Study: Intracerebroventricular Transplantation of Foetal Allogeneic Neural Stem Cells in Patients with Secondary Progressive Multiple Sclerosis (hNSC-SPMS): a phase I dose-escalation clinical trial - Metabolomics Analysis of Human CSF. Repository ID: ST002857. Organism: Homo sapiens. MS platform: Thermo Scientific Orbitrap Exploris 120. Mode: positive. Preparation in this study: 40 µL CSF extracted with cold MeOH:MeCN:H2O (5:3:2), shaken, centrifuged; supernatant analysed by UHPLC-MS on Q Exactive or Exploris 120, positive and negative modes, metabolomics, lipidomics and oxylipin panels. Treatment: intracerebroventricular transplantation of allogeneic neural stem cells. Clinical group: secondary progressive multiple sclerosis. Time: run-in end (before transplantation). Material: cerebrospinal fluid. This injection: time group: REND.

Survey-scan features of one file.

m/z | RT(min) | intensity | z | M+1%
709.1488 | 2.89 | 8.2e5 | 1 | 49
816.2150 | 2.89 | 7.5e5 | - | -
878.1894 | 2.89 | 6.2e5 | 1 | 58
540.1249 | 2.89 | 4.2e5 | - | -
711.1277 | 2.89 | 4.0e5 | - | -
608.8771 | 2.89 | 3.1e5 | - | -
523.0972 | 2.89 | 3.1e5 | - | -
540.8897 | 2.89 | 2.9e5 | - | -
818.2141 | 2.89 | 2.6e5 | 1 | 35
861.2028 | 2.89 | 4.6e5 | - | -
451.3394 | 2.89 | 3.8e5 | 1 | 28
472.9020 | 2.89 | 2.3e5 | - | -
352.3214 | 2.89 | 1.5e5 | - | -
676.8652 | 2.90 | 9.4e4 | - | -
140.0683 | 2.90 | 3.6e5 | - | -
352.8976 | 2.90 | 1.3e5 | - | -
635.8801 | 2.90 | 5.8e4 | - | -
566.8888 | 2.91 | 6.2e5 | - | -
906.8264 | 2.91 | 1.3e5 | - | -
218.9197 | 2.91 | 8.7e4 | - | -
692.8350 | 2.91 | 7.4e4 | - | -
80.9479 | 2.91 | 5.0e4 | - | -
523.3828 | 2.91 | 4.5e4 | 2 | 84
358.2438 | 2.91 | 2.0e5 | 2 | 43
770.4375 | 2.91 | 1.0e5 | 1 | 51
624.8475 | 2.91 | 7.5e4 | - | -
683.5436 | 2.92 | 3.6e5 | 1 | 41
421.2538 | 2.92 | 3.5e5 | 1 | 20
239.2370 | 2.92 | 1.5e5 | 1 | 20
489.2415 | 2.92 | 4.7e4 | - | -
234.1319 | 2.92 | 1.7e5 | 2 | 29
216.9227 | 2.93 | 2.7e5 | - | -
254.6453 | 2.93 | 5.1e4 | - | -
736.8575 | 2.93 | 4.9e4 | - | -
804.8447 | 2.93 | 4.7e4 | - | -
188.0004 | 2.93 | 4.6e4 | - | -
447.0996 | 2.93 | 1.6e5 | 1 | 27
651.1252 | 2.93 | 8.6e4 | 1 | 45
785.1468 | 2.93 | 5.5e5 | 1 | 54
727.1227 | 2.93 | 3.0e5 | 1 | 49
917.1530 | 2.93 | 2.9e5 | 1 | 62
373.0811 | 2.93 | 7.5e4 | - | -
687.1663 | 2.93 | 7.4e4 | - | -
412.0931 | 2.93 | 6.3e4 | - | -
295.9424 | 2.93 | 4.5e4 | - | -
575.3227 | 2.93 | 4.5e4 | - | -
486.1128 | 2.94 | 7.8e5 | - | -
669.1563 | 2.94 | 4.0e5 | 1 | 50
635.1299 | 2.94 | 3.4e5 | 1 | 51
732.2249 | 2.94 | 2.9e5 | 1 | 73
355.2819 | 2.94 | 2.8e5 | 1 | 17
480.1573 | 2.94 | 2.2e5 | 1 | 30
731.1309 | 2.94 | 2.0e5 | 1 | 47
248.0589 | 2.94 | 1.2e5 | - | -
540.1464 | 2.94 | 8.7e4 | - | -
780.1915 | 2.94 | 7.6e4 | - | -
357.0668 | 2.94 | 7.4e4 | - | -
630.1749 | 2.94 | 7.0e4 | - | -
730.2093 | 2.94 | 4.9e4 | - | -
113.0711 | 2.94 | 5.7e5 | - | -
124.0870 | 2.94 | 5.1e5 | - | -
582.2076 | 2.94 | 4.0e5 | 1 | 42
83.0604 | 2.94 | 3.6e5 | - | -
608.8772 | 2.94 | 3.0e5 | 1 | 10
912.1976 | 2.94 | 1.6e5 | 1 | 84
488.8727 | 2.94 | 1.3e5 | - | -
627.1196 | 2.94 | 1.1e5 | - | -
726.1232 | 2.94 | 1.0e5 | - | -
879.2842 | 2.94 | 9.1e4 | 1 | 66
878.2844 | 2.94 | 9.0e4 | - | -
877.1889 | 2.94 | 8.0e4 | 1 | 87
184.9855 | 2.94 | 6.5e4 | - | -
100.0759 | 2.94 | 5.5e4 | - | -
105.0426 | 2.94 | 5.3e4 | - | -
127.0867 | 2.94 | 5.0e4 | - | -
598.1480 | 2.94 | 4.9e4 | 1 | 53
906.0793 | 2.94 | 4.3e4 | - | -
366.3731 | 2.94 | 4.3e4 | - | -
80.0495 | 2.95 | 6.5e5 | 1 | 5
121.9663 | 2.95 | 3.4e5 | - | -
781.1883 | 2.95 | 2.9e5 | 1 | 74
411.0938 | 2.95 | 2.4e5 | - | -
123.9645 | 2.95 | 2.2e5 | - | -
103.9555 | 2.95 | 1.9e5 | - | -
776.2326 | 2.95 | 1.3e5 | 1 | 78
130.1591 | 2.95 | 1.3e5 | - | -
744.8526 | 2.95 | 1.2e5 | - | -
213.1418 | 2.95 | 7.0e4 | - | -
383.2041 | 2.95 | 7.0e4 | - | -
581.1143 | 2.95 | 6.6e4 | 1 | 49
116.1435 | 2.95 | 5.9e4 | - | -
575.1057 | 2.95 | 2.1e5 | - | -
431.9173 | 2.95 | 1.1e5 | - | -
88.1122 | 2.95 | 8.4e4 | - | -
354.3367 | 2.96 | 3.1e5 | 1 | 27
577.1027 | 2.96 | 5.9e4 | - | -
147.9837 | 2.96 | 1.8e5 | - | -
871.1809 | 2.96 | 1.3e5 | 1 | 72
145.9792 | 2.96 | 7.6e4 | - | -
378.3344 | 2.97 | 8.9e4 | 1 | 30
842.1564 | 2.97 | 8.2e4 | - | -
576.1059 | 2.97 | 7.5e4 | - | -
165.1135 | 2.97 | 4.9e4 | - | -
633.4555 | 2.97 | 4.3e4 | - | -
247.1666 | 2.97 | 3.3e5 | - | -
488.1091 | 2.97 | 1.4e5 | - | -
745.1536 | 2.97 | 5.4e4 | 1 | 54
482.1538 | 2.97 | 5.3e4 | - | -
619.0986 | 2.97 | 5.5e5 | 1 | 48
799.1623 | 2.97 | 4.2e5 | 1 | 70
614.1430 | 2.97 | 2.4e5 | 1 | 62
794.2067 | 2.97 | 1.6e5 | - | -
795.2056 | 2.97 | 1.6e5 | - | -
796.2047 | 2.97 | 1.5e5 | 1 | 62
170.0964 | 2.97 | 1.0e5 | - | -
584.4738 | 2.97 | 7.6e4 | 1 | 31
597.1170 | 2.97 | 6.9e4 | 1 | 60
687.1668 | 2.98 | 1.6e5 | 1 | 43
589.4289 | 2.98 | 1.0e5 | 1 | 36
294.9389 | 2.98 | 7.2e5 | - | -
707.1696 | 2.98 | 6.1e5 | - | -
145.9855 | 2.98 | 3.5e5 | - | -
83.0605 | 2.98 | 1.8e5 | - | -
822.2383 | 2.98 | 4.4e4 | 1 | 63
721.1854 | 2.98 | 4.4e4 | - | -
429.0888 | 2.99 | 3.2e5 | 1 | 28
545.4027 | 2.99 | 2.3e5 | 1 | 28
338.3419 | 2.99 | 1.4e5 | 1 | 22
111.0204 | 2.99 | 1.3e5 | - | -
540.4476 | 2.99 | 1.2e5 | 1 | 32
105.9537 | 2.99 | 9.6e4 | - | -
447.0994 | 2.99 | 2.5e5 | 1 | 32
357.0494 | 2.99 | 5.3e4 | - | -
725.1228 | 3.00 | 2.6e5 | 1 | 64
731.1309 | 3.00 | 1.9e5 | 1 | 62
732.2249 | 3.00 | 1.8e5 | 1 | 75
670.1566 | 3.00 | 9.0e4 | - | -
597.2021 | 3.00 | 4.4e4 | - | -
111.0204 | 3.00 | 1.5e5 | - | -
297.2900 | 3.00 | 1.4e5 | - | -
474.9400 | 3.00 | 6.7e4 | - | -
628.1201 | 3.00 | 6.1e4 | - | -
630.1931 | 3.00 | 4.3e4 | - | -
501.3765 | 3.01 | 4.8e5 | 1 | 33
540.8897 | 3.01 | 3.2e5 | 1 | 12
472.9021 | 3.01 | 2.6e5 | 1 | 10
702.2141 | 3.01 | 2.4e5 | 1 | 60
496.4211 | 3.01 | 1.5e5 | 1 | 30
685.1875 | 3.01 | 1.4e5 | 1 | 61
154.9902 | 3.01 | 8.6e4 | - | -
667.1768 | 3.01 | 5.1e4 | - | -
788.6170 | 3.01 | 4.8e4 | 1 | 42
466.1276 | 3.01 | 4.7e4 | - | -
790.2486 | 3.01 | 4.7e4 | - | -
410.2797 | 3.01 | 4.4e4 | - | -
708.1701 | 3.01 | 3.7e5 | - | -
797.1829 | 3.01 | 2.5e5 | 1 | 74
775.1568 | 3.01 | 2.3e5 | 1 | 64
635.1485 | 3.01 | 1.0e5 | 1 | 54
676.8649 | 3.01 | 9.2e4 | - | -
614.1429 | 3.01 | 7.8e4 | - | -
489.1065 | 3.01 | 4.5e4 | - | -
457.3502 | 3.02 | 7.5e5 | 1 | 27
619.0986 | 3.02 | 3.4e5 | 1 | 48
102.1279 | 3.02 | 2.7e5 | - | -
452.3948 | 3.02 | 1.1e5 | 1 | 32
792.2274 | 3.02 | 6.5e4 | 1 | 70
112.0181 | 3.02 | 6.0e4 | - | -
113.0711 | 3.03 | 5.3e5 | - | -
83.0605 | 3.03 | 2.7e5 | - | -
87.0918 | 3.03 | 2.0e5 | - | -
408.3685 | 3.03 | 1.8e5 | 1 | 27
135.0029 | 3.03 | 1.1e5 | - | -
101.0711 | 3.03 | 1.0e5 | - | -
427.2207 | 3.03 | 4.4e4 | - | -
265.2527 | 3.03 | 2.8e5 | 1 | 18
845.1133 | 3.03 | 2.7e5 | 1 | 70
455.3345 | 3.03 | 1.5e5 | 1 | 25
841.1583 | 3.03 | 1.2e5 | 1 | 86
695.0970 | 3.03 | 9.9e4 | 1 | 55
247.2422 | 3.03 | 8.8e4 | - | -
859.1636 | 3.03 | 7.7e4 | 1 | 84
723.3606 | 3.03 | 6.9e4 | 1 | 40
563.5516 | 3.03 | 5.6e4 | - | -
141.9586 | 3.03 | 4.6e4 | - | -
369.2976 | 3.04 | 7.0e5 | 1 | 24
174.1277 | 3.04 | 1.3e5 | - | -
100.1123 | 3.04 | 6.4e4 | - | -
110.5219 | 3.04 | 5.3e4 | - | -
150.1277 | 3.04 | 5.3e4 | - | -
639.1016 | 3.05 | 1.6e5 | 1 | 55
861.0737 | 3.05 | 1.2e5 | 1 | 47
325.2713 | 3.05 | 7.8e4 | - | -
929.0616 | 3.05 | 5.7e4 | 1 | 55
651.1046 | 3.05 | 4.9e4 | - | -
657.1119 | 3.05 | 7.2e5 | 1 | 54
523.0977 | 3.05 | 5.7e5 | 1 | 37
114.0735 | 3.05 | 4.9e5 | 1 | 6
725.0993 | 3.05 | 4.0e5 | 1 | 52
579.1060 | 3.05 | 1.5e5 | 1 | 50
613.1481 | 3.05 | 1.2e5 | 1 | 56
546.1137 | 3.05 | 9.8e4 | 1 | 31
618.1534 | 3.05 | 9.1e4 | 1 | 62
475.0035 | 3.05 | 7.5e4 | 1 | 30
563.0744 | 3.05 | 7.2e4 | 1 | 38
567.0610 | 3.05 | 7.1e4 | 1 | 33
793.0865 | 3.05 | 6.2e4 | - | -
507.0662 | 3.05 | 4.8e4 | - | -
711.1281 | 3.06 | 4.1e5 | 1 | 60
706.1726 | 3.06 | 1.1e5 | - | -
573.1474 | 3.06 | 9.3e4 | 1 | 42
848.1113 | 3.06 | 8.7e4 | - | -
770.1153 | 3.06 | 7.5e4 | 1 | 61
729.1233 | 3.06 | 4.7e4 | 1 | 72
375.0634 | 3.06 | 4.4e4 | 2 | 77
113.0711 | 3.06 | 6.5e5 | - | -
124.0870 | 3.06 | 4.7e5 | - | -
83.0605 | 3.06 | 4.4e5 | - | -
87.0918 | 3.06 | 2.2e5 | - | -
764.1598 | 3.06 | 1.7e5 | 1 | 62
840.1578 | 3.06 | 1.6e5 | - | -
101.0712 | 3.06 | 1.0e5 | - | -
95.0605 | 3.06 | 9.0e4 | - | -
769.1151 | 3.06 | 8.1e4 | - | -
568.1921 | 3.06 | 4.5e4 | - | -
745.1545 | 3.07 | 3.6e5 | 1 | 71
727.1435 | 3.07 | 1.0e5 | 1 | 63
672.2215 | 3.07 | 7.1e4 | - | -
665.1195 | 3.07 | 5.4e4 | - | -
799.1625 | 3.07 | 7.5e5 | 1 | 77
794.2071 | 3.07 | 3.2e5 | 1 | 70
835.1239 | 3.07 | 1.5e5 | 1 | 68
787.1638 | 3.07 | 5.7e4 | 1 | 26
545.4027 | 3.07 | 5.4e4 | - | -
655.1042 | 3.07 | 4.3e4 | 1 | 52
147.9837 | 3.08 | 1.5e5 | - | -
778.2120 | 3.08 | 1.4e5 | 1 | 63
762.1810 | 3.08 | 8.6e4 | 1 | 68
905.0802 | 3.08 | 6.1e4 | 1 | 77
744.1756 | 3.08 | 5.2e4 | 1 | 55
822.2391 | 3.08 | 4.4e4 | 1 | 57
216.9227 | 3.08 | 2.6e5 | - | -
364.3422 | 3.08 | 7.9e4 | 1 | 18
744.8524 | 3.08 | 7.2e4 | - | -
556.8602 | 3.08 | 6.9e4 | - | -
171.1492 | 3.08 | 6.3e4 | - | -
141.1023 | 3.08 | 5.6e4 | - | -
653.1247 | 3.08 | 4.8e4 | 1 | 55
783.1674 | 3.09 | 5.0e5 | 1 | 69
695.0967 | 3.09 | 1.8e5 | 1 | 63
431.9173 | 3.09 | 9.4e4 | 1 | 38
690.1416 | 3.09 | 6.7e4 | 1 | 66
743.1752 | 3.09 | 6.2e4 | - | -
619.0986 | 3.09 | 6.7e5 | 1 | 52
614.1430 | 3.09 | 2.2e5 | 1 | 61
420.8851 | 3.09 | 1.2e5 | - | -
501.3765 | 3.09 | 8.9e4 | - | -
387.1326 | 3.10 | 2.6e5 | 1 | 22
369.1220 | 3.10 | 9.1e4 | - | -
308.2948 | 3.11 | 1.9e5 | 1 | 27
218.9197 | 3.11 | 9.4e4 | - | -
363.9298 | 3.11 | 8.0e4 | - | -
284.2945 | 3.11 | 4.5e4 | - | -
608.8773 | 3.11 | 2.6e5 | 1 | 11
472.9021 | 3.11 | 2.4e5 | - | -
515.1025 | 3.11 | 2.0e5 | 1 | 32
352.8976 | 3.11 | 1.1e5 | - | -
237.0801 | 3.11 | 9.5e4 | - | -
597.1167 | 3.11 | 9.4e4 | 1 | 58
422.8821 | 3.11 | 5.4e4 | - | -
226.1802 | 3.11 | 8.4e5 | 1 | 13
99.0555 | 3.11 | 6.3e5 | - | -
228.1958 | 3.11 | 6.2e5 | 1 | 16
113.0711 | 3.11 | 5.7e5 | - | -
124.0871 | 3.11 | 5.1e5 | - | -
83.0605 | 3.11 | 4.2e5 | - | -
395.3632 | 3.11 | 2.9e5 | 1 | 28
503.1220 | 3.11 | 2.0e5 | 1 | 23
208.1696 | 3.11 | 1.4e5 | - | -
444.3062 | 3.11 | 1.3e5 | 1 | 39
522.2045 | 3.11 | 1.3e5 | 1 | 37
198.1852 | 3.11 | 1.2e5 | - | -
498.1660 | 3.11 | 8.4e4 | - | -
567.1160 | 3.11 | 8.4e4 | 1 | 47
191.1430 | 3.11 | 7.6e4 | - | -
476.2962 | 3.11 | 7.4e4 | - | -
449.1139 | 3.11 | 6.3e4 | - | -
392.2927 | 3.11 | 5.1e4 | - | -
858.1847 | 3.11 | 5.0e4 | - | -
110.5219 | 3.11 | 4.8e4 | - | -
845.1134 | 3.12 | 5.5e5 | 1 | 76
840.1579 | 3.12 | 3.1e5 | 1 | 80
399.3946 | 3.12 | 2.4e5 | 1 | 21
413.3238 | 3.12 | 2.2e5 | 1 | 21
87.0918 | 3.12 | 2.1e5 | - | -
212.2009 | 3.12 | 1.9e5 | 1 | 15
244.1907 | 3.12 | 1.5e5 | - | -
209.1536 | 3.12 | 1.5e5 | - | -
69.0446 | 3.12 | 1.2e5 | - | -
101.0711 | 3.12 | 1.1e5 | - | -
729.6486 | 3.12 | 1.0e5 | 1 | 45
173.1325 | 3.12 | 1.0e5 | - | -
158.0964 | 3.12 | 9.8e4 | - | -
250.1777 | 3.12 | 9.3e4 | - | -
661.4507 | 3.12 | 7.5e4 | 1 | 37
580.2813 | 3.12 | 7.2e4 | - | -
868.1898 | 3.12 | 6.6e4 | 1 | 63
266.1726 | 3.12 | 5.1e4 | - | -
209.1774 | 3.12 | 5.1e4 | - | -
108.0684 | 3.12 | 4.5e4 | - | -
431.3845 | 3.12 | 4.5e4 | - | -
427.4261 | 3.12 | 4.3e4 | - | -
429.0888 | 3.12 | 2.4e5 | 1 | 32
703.4551 | 3.12 | 7.2e4 | 1 | 49
447.0997 | 3.13 | 3.6e5 | 1 | 34
469.0814 | 3.13 | 1.2e5 | 1 | 37
537.0691 | 3.13 | 6.2e4 | - | -
575.1057 | 3.13 | 5.4e4 | - | -
404.3499 | 3.13 | 5.2e4 | - | -
523.3219 | 3.13 | 4.9e4 | - | -
354.8947 | 3.13 | 4.5e4 | - | -
369.2976 | 3.14 | 2.5e5 | 1 | 21
617.4239 | 3.14 | 1.7e5 | 1 | 35
612.4685 | 3.14 | 8.3e4 | 1 | 35
83.0605 | 3.14 | 1.6e5 | - | -
859.1645 | 3.15 | 2.1e5 | 1 | 58
710.1683 | 3.15 | 8.5e4 | - | -
854.2088 | 3.15 | 4.8e4 | - | -
573.3976 | 3.15 | 4.6e5 | 1 | 27
709.1485 | 3.15 | 2.9e5 | 1 | 59
568.4423 | 3.15 | 1.2e5 | 1 | 32
557.1525 | 3.15 | 9.9e4 | 1 | 47
857.1844 | 3.15 | 5.6e4 | - | -
723.1647 | 3.15 | 4.8e4 | - | -
110.0202 | 3.16 | 4.5e5 | - | -
675.4235 | 3.16 | 2.5e5 | 1 | 50
552.1971 | 3.16 | 2.1e5 | 1 | 40
98.5122 | 3.16 | 1.8e5 | - | -
89.5068 | 3.16 | 1.2e5 | - | -
698.4997 | 3.16 | 5.1e4 | 1 | 39
529.3715 | 3.16 | 8.5e5 | 1 | 32
524.4160 | 3.16 | 1.7e5 | 1 | 24
581.1143 | 3.16 | 4.4e4 | 1 | 37
521.2036 | 3.17 | 6.3e5 | 1 | 32
670.4683 | 3.17 | 8.8e4 | 1 | 41
763.0841 | 3.17 | 8.0e4 | 1 | 49
402.3344 | 3.17 | 6.8e4 | 1 | 19
543.3872 | 3.17 | 5.8e4 | - | -
628.1200 | 3.17 | 4.6e4 | - | -
124.0871 | 3.17 | 3.9e5 | - | -
83.0605 | 3.17 | 3.0e5 | - | -
781.1883 | 3.17 | 2.3e5 | 1 | 66
87.0918 | 3.17 | 1.8e5 | - | -
480.3898 | 3.17 | 9.6e4 | 1 | 34
776.2328 | 3.17 | 8.7e4 | 1 | 69
153.1135 | 3.17 | 8.3e4 | - | -
107.0606 | 3.17 | 4.4e4 | - | -
614.1431 | 3.18 | 2.8e5 | 1 | 54
226.1802 | 3.18 | 2.8e5 | 1 | 15
597.1167 | 3.18 | 8.1e4 | 1 | 55
208.1696 | 3.18 | 5.6e4 | - | -
408.3085 | 3.18 | 5.6e5 | 1 | 23
228.1958 | 3.18 | 4.3e5 | 1 | 14
244.1907 | 3.18 | 2.6e5 | 1 | 14
436.3634 | 3.18 | 1.3e5 | 1 | 29
499.3609 | 3.18 | 1.1e5 | 1 | 30
101.0712 | 3.18 | 9.5e4 | - | -
209.1536 | 3.18 | 7.5e4 | - | -
250.1777 | 3.18 | 7.0e4 | - | -
498.9015 | 3.19 | 7.1e5 | 1 | 9
294.9390 | 3.19 | 6.2e5 | - | -
455.3345 | 3.19 | 3.0e5 | 1 | 21
571.1681 | 3.19 | 2.5e5 | 1 | 42
488.8727 | 3.19 | 9.5e4 | - | -
676.8647 | 3.19 | 7.8e4 | - | -
692.8352 | 3.19 | 5.5e4 | - | -
624.8477 | 3.19 | 4.8e4 | - | -
540.8897 | 3.20 | 2.8e5 | - | -
397.2925 | 3.20 | 2.7e5 | 1 | 24
627.1192 | 3.20 | 1.0e5 | - | -
702.8640 | 3.20 | 2.6e5 | - | -
912.1977 | 3.20 | 1.5e5 | 1 | 78
917.1531 | 3.20 | 1.1e5 | 1 | 86
649.1456 | 3.20 | 5.9e4 | 1 | 47
474.9401 | 3.20 | 4.7e4 | - | -
411.3082 | 3.20 | 9.0e4 | - | -
764.1599 | 3.21 | 5.0e4 | - | -
566.8889 | 3.22 | 4.2e5 | 1 | 10
770.8514 | 3.22 | 1.6e5 | - | -
838.8388 | 3.22 | 1.4e5 | 1 | 16
597.1166 | 3.22 | 7.9e4 | 1 | 47
783.1672 | 3.22 | 6.4e4 | 1 | 59
634.8765 | 3.22 | 2.4e5 | - | -
635.0726 | 3.22 | 1.2e5 | 1 | 46
642.1756 | 3.22 | 8.0e4 | - | -
906.8263 | 3.22 | 6.4e4 | 1 | 19
334.3105 | 3.23 | 2.8e5 | 1 | 27
354.3367 | 3.23 | 5.6e4 | 1 | 24
663.1403 | 3.23 | 8.5e4 | 1 | 51
521.2035 | 3.24 | 1.2e5 | 1 | 38
